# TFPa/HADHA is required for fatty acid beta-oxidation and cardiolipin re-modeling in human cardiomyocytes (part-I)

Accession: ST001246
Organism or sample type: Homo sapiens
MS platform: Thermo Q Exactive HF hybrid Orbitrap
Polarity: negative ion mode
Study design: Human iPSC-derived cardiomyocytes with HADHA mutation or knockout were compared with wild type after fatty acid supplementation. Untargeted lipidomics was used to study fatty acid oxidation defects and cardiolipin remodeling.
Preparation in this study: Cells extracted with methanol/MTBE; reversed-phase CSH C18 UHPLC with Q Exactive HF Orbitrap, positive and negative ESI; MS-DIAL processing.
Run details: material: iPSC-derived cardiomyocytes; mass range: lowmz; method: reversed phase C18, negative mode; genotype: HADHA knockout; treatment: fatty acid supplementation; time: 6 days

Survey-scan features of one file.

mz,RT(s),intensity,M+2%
426.360,118,2.7e5,-
554.368,118,1.4e5,-
568.384,118,1.2e5,-
413.291,119,9.0e5,-
399.275,119,3.8e5,-
212.131,119,7.6e5,-
118.040,119,4.7e5,-
267.233,119,2.5e5,-
120.056,122,4.5e5,-
243.953,122,1.9e5,-
393.295,122,1.2e5,-
212.015,123,5.6e5,-
212.128,123,4.9e5,-
212.100,123,1.3e5,-
463.307,123,2.0e5,-
582.378,123,9.2e5,8
212.135,123,3.0e5,-
212.019,124,7.3e5,-
568.362,124,2.4e5,-
558.334,124,1.3e5,-
413.291,125,2.0e5,-
212.097,125,1.3e5,-
562.313,126,1.3e5,-
309.280,126,3.4e5,-
512.396,126,1.8e5,-
393.296,126,1.5e5,-
112.984,128,1.7e5,-
204.970,128,1.3e5,-
212.084,128,7.8e5,-
222.936,128,1.2e5,-
212.926,130,1.6e5,-
211.229,130,1.5e5,-
393.285,130,1.3e5,-
212.056,130,2.0e5,-
119.946,131,4.6e5,-
215.897,131,1.3e5,-
118.040,132,5.6e5,-
132.056,132,4.1e5,-
378.276,132,3.0e5,-
148.051,132,1.9e5,-
132.019,132,5.3e5,-
121.040,132,2.4e5,-
136.050,132,1.6e5,-
117.045,132,1.6e5,-
253.217,132,1.5e5,-
120.056,132,5.3e5,-
587.508,132,3.4e5,-
122.035,132,2.7e5,-
325.218,132,1.6e5,-
449.312,132,1.5e5,-
212.052,132,1.5e5,-
159.978,132,1.3e5,-
208.356,132,1.3e5,-
326.239,133,2.9e5,-
123.055,133,1.8e5,-
536.474,133,1.4e5,-
340.255,133,7.5e5,-
304.257,133,5.4e5,-
408.248,133,4.7e5,-
374.281,133,3.5e5,-
313.192,133,3.3e5,-
339.215,133,2.6e5,-
351.221,133,2.4e5,-
146.035,133,2.3e5,-
491.359,133,2.1e5,-
254.118,133,2.1e5,-
501.241,133,1.8e5,-
533.455,134,6.6e5,-
212.129,134,6.5e5,-
419.239,134,5.7e5,-
293.176,134,3.9e5,-
315.254,134,3.2e5,-
344.135,134,3.1e5,-
139.006,134,2.6e5,-
276.875,134,1.3e5,-
413.222,134,3.1e5,-
260.281,134,3.0e5,-
377.228,134,2.7e5,-
141.000,134,6.2e5,-
353.281,134,3.5e5,-
439.306,135,4.3e5,-
144.056,135,4.1e5,-
425.291,135,2.2e5,-
395.195,135,2.0e5,-
431.193,135,1.8e5,-
588.513,135,1.6e5,-
212.021,136,4.6e5,-
127.000,137,7.6e5,-
106.040,137,5.6e5,-
119.946,137,5.2e5,-
901.366,137,1.9e5,-
370.297,137,1.5e5,-
134.071,137,1.4e5,-
243.953,138,1.6e5,-
121.943,139,1.8e5,-
143.990,139,2.5e5,-
212.052,139,1.3e5,-
127.000,141,7.1e5,-
118.040,141,4.6e5,-
132.019,142,5.2e5,-
212.135,142,2.6e5,-
212.055,143,2.6e5,-
375.275,144,5.8e5,-
449.313,144,3.4e5,-
122.035,144,2.4e5,-
491.360,144,2.3e5,-
546.318,144,2.3e5,-
118.968,144,1.3e5,-
394.263,144,8.0e5,-
365.246,144,6.8e5,-
505.376,144,3.5e5,-
344.136,144,2.6e5,-
299.006,144,1.6e5,-
286.974,144,1.4e5,-
108.019,144,1.3e5,-
212.015,145,5.2e5,-
247.018,145,1.3e5,-
352.946,145,1.3e5,-
230.049,145,1.3e5,-
137.035,145,1.2e5,-
159.975,145,9.3e5,-
117.927,145,4.9e5,-
339.199,145,4.8e5,-
220.020,145,4.5e5,-
156.980,145,4.5e5,-
246.981,145,4.0e5,-
358.151,145,3.4e5,-
201.025,145,3.3e5,-
328.984,145,2.7e5,-
118.003,145,2.2e5,-
345.016,145,1.8e5,-
222.017,145,1.7e5,-
413.268,145,1.7e5,-
410.988,145,1.6e5,-
297.153,145,1.6e5,-
263.012,145,1.4e5,-
133.013,145,1.3e5,-
123.019,145,1.3e5,-
381.009,145,1.3e5,-
280.265,146,8.3e5,-
311.169,146,7.6e5,-
139.006,146,6.6e5,-
184.043,146,5.9e5,-
466.300,146,4.4e5,-
164.046,146,4.1e5,-
114.933,146,2.6e5,-
481.331,146,2.5e5,-
433.335,146,2.3e5,-
563.505,146,2.2e5,-
223.020,146,2.0e5,-
265.148,146,1.9e5,-
305.023,146,1.8e5,-
527.258,146,1.7e5,-
128.034,146,1.6e5,-
469.216,146,1.5e5,-
166.032,146,1.5e5,-
419.320,146,1.5e5,-
319.223,146,1.4e5,-
269.088,146,1.4e5,-
321.241,146,1.4e5,-
118.925,146,1.3e5,-
326.270,146,1.3e5,-
613.524,146,9.8e5,-
293.176,146,7.2e5,-
101.933,146,7.0e5,-
445.255,146,6.4e5,-
349.236,146,5.4e5,-
377.237,146,5.0e5,-
317.225,146,4.4e5,-
365.231,146,3.6e5,-
585.487,146,2.8e5,-
431.239,146,2.3e5,-
439.284,146,1.9e5,-
439.238,146,1.7e5,-
381.174,146,1.3e5,-
171.102,146,1.3e5,-
439.307,147,6.7e5,-
212.021,147,5.4e5,-
463.329,147,4.1e5,-
181.009,147,2.3e5,-
403.244,147,2.2e5,-
521.241,147,2.1e5,-
204.970,147,1.4e5,-
327.254,147,6.6e5,-
122.035,148,2.9e5,-
425.291,148,2.6e5,-
102.931,148,2.1e5,-
466.330,148,1.3e5,-
138.030,148,1.2e5,-
161.046,148,1.2e5,-
118.040,148,4.9e5,-
142.040,148,2.4e5,-
106.040,149,5.4e5,-
134.894,149,4.5e5,-
165.978,149,1.3e5,-
212.059,150,3.5e5,-
135.035,150,1.9e5,-
389.291,150,7.5e5,-
375.275,150,1.5e5,-
127.000,151,7.6e5,-
212.021,151,6.4e5,-
212.090,152,4.0e5,-
136.891,152,1.5e5,-
284.991,152,1.2e5,-
116.024,153,2.7e5,-
211.230,153,1.6e5,-
212.924,153,1.5e5,-
465.322,153,3.2e5,-
439.307,153,1.6e5,-
303.233,153,1.6e5,-
119.946,154,4.7e5,-
391.263,154,3.6e5,29
121.943,154,2.1e5,-
171.067,154,1.3e5,-
215.899,155,1.3e5,-
119.946,155,5.4e5,-
319.264,155,2.2e5,-
143.990,155,2.1e5,-
208.351,155,1.3e5,-
116.927,156,8.8e5,-
116.971,156,3.7e5,-
212.927,156,2.4e5,-
211.227,156,2.2e5,-
212.100,156,1.3e5,-
212.052,157,1.3e5,-
215.894,157,1.2e5,-
243.953,159,2.1e5,-
121.943,159,1.8e5,-
222.936,160,1.5e5,-
212.019,161,7.4e5,-
401.291,161,2.9e5,-
212.132,162,7.4e5,-
118.040,162,5.0e5,-
119.946,163,4.9e5,-
465.305,163,1.3e5,-
119.946,165,4.6e5,-
106.040,165,5.4e5,-
242.176,166,5.3e5,-
212.059,166,3.5e5,-
212.127,167,3.7e5,-
313.079,167,2.7e5,-
223.028,167,2.0e5,-
212.056,167,2.0e5,-
239.059,168,6.5e5,-
212.927,168,2.0e5,-
121.028,168,1.3e5,-
211.227,169,1.9e5,-
215.895,169,1.3e5,-
379.262,170,8.7e5,30
395.296,170,2.2e5,-
212.134,170,6.7e5,-
215.900,170,1.4e5,-
212.056,171,2.2e5,-
105.045,171,1.6e5,-
208.350,171,1.3e5,-
127.000,171,7.8e5,-
119.946,171,4.5e5,-
136.891,172,1.5e5,-
473.306,173,2.3e5,-
212.016,173,6.9e5,-
212.059,174,3.8e5,-
212.925,174,1.5e5,-
211.230,174,1.5e5,-
212.021,175,5.8e5,-
188.971,175,1.6e5,-
242.176,175,7.9e5,-
157.122,175,7.2e5,-
236.971,175,1.3e5,-
344.135,176,5.0e5,-
293.176,176,4.6e5,-
181.009,176,2.3e5,-
299.006,176,1.8e5,-
443.211,176,1.8e5,-
395.265,176,1.6e5,-
393.592,176,1.5e5,-
316.104,176,1.5e5,-
127.000,176,9.9e5,-
100.828,176,7.8e5,-
449.312,176,6.6e5,-
139.006,176,4.8e5,-
220.020,176,3.0e5,-
230.049,176,2.1e5,-
270.943,176,1.6e5,-
470.198,176,1.6e5,-
258.252,176,1.5e5,-
232.965,176,1.5e5,-
413.385,176,1.4e5,-
491.360,177,8.3e5,-
212.133,177,6.3e5,-
287.994,177,1.7e5,-
302.089,177,1.7e5,-
599.526,177,1.5e5,-
212.927,177,1.7e5,-
120.056,178,4.8e5,-
122.035,178,3.9e5,-
102.931,178,2.0e5,-
192.958,178,1.6e5,-
381.009,178,1.3e5,-
253.217,178,1.3e5,-
202.987,178,3.0e5,-
393.284,178,2.7e5,-
121.040,178,2.6e5,-
112.984,178,2.3e5,-
481.331,178,1.6e5,-
373.296,179,5.8e5,-
243.953,179,1.9e5,-
178.061,180,1.7e5,-
212.052,180,1.4e5,-
381.337,181,1.8e5,-
284.991,181,1.2e5,-
212.056,182,2.7e5,-
208.353,182,1.4e5,-
212.928,182,2.2e5,-
211.228,183,2.3e5,-
123.055,183,1.3e5,-
212.926,183,2.2e5,-
143.915,183,1.6e5,-
134.894,184,5.3e5,-
467.338,184,3.7e5,-
453.322,184,2.4e5,-
116.024,184,2.2e5,-
301.254,184,2.0e5,-
136.891,184,1.5e5,-
116.933,184,1.3e5,-
171.102,184,1.2e5,-
223.020,185,1.3e5,-
114.935,185,2.8e5,-
102.931,185,2.1e5,-
342.302,185,1.9e5,-
116.920,185,1.8e5,-
383.175,185,1.8e5,-
483.328,185,1.6e5,-
215.898,185,1.5e5,-
305.023,185,1.4e5,-
331.267,185,9.3e5,-
399.312,185,3.6e5,-
282.252,185,2.1e5,-
222.017,185,1.6e5,-
439.284,185,1.5e5,-
326.188,185,1.4e5,-
121.028,185,1.3e5,-
212.131,186,8.7e5,-
118.040,186,5.4e5,-
114.329,186,2.5e5,-
343.220,186,2.4e5,-
293.176,186,7.3e5,-
311.169,186,6.2e5,-
220.020,186,5.9e5,-
289.176,186,5.6e5,-
402.313,186,5.4e5,-
729.627,186,4.8e5,-
383.190,186,4.2e5,-
381.312,186,3.8e5,-
529.274,186,2.7e5,-
114.331,186,1.4e5,-
473.283,186,1.4e5,-
420.323,186,1.3e5,-
101.932,187,8.5e5,-
481.331,187,8.0e5,-
671.521,187,7.9e5,-
325.184,187,7.6e5,-
341.223,187,7.3e5,-
156.980,187,5.7e5,-
441.253,187,5.1e5,-
339.200,187,4.5e5,-
431.193,187,1.9e5,-
114.933,187,1.7e5,-
316.104,187,1.4e5,-
212.065,187,8.7e5,-
464.331,187,6.8e5,-
281.958,187,6.5e5,-
284.580,187,6.1e5,-
106.040,187,5.7e5,-
319.241,187,3.6e5,-
423.226,187,3.5e5,-
687.580,187,3.4e5,-
323.257,187,2.1e5,-
265.148,187,1.9e5,-
434.260,187,1.6e5,-
405.260,188,3.2e5,-
117.927,188,3.3e5,-
508.350,188,2.9e5,-
287.994,188,2.1e5,-
450.315,188,2.8e5,-
111.019,188,1.7e5,-
212.926,189,2.8e5,-
121.943,189,1.9e5,-
134.893,189,2.3e5,-
208.353,189,1.4e5,-
115.920,191,8.0e5,-
212.100,191,1.6e5,-
212.052,191,1.5e5,-
212.093,191,2.3e5,-
143.990,191,1.8e5,-
393.284,192,2.5e5,-
171.067,192,1.5e5,-
479.375,192,1.2e5,-
127.000,193,9.5e5,-
146.024,193,1.4e5,-
212.048,193,1.3e5,-
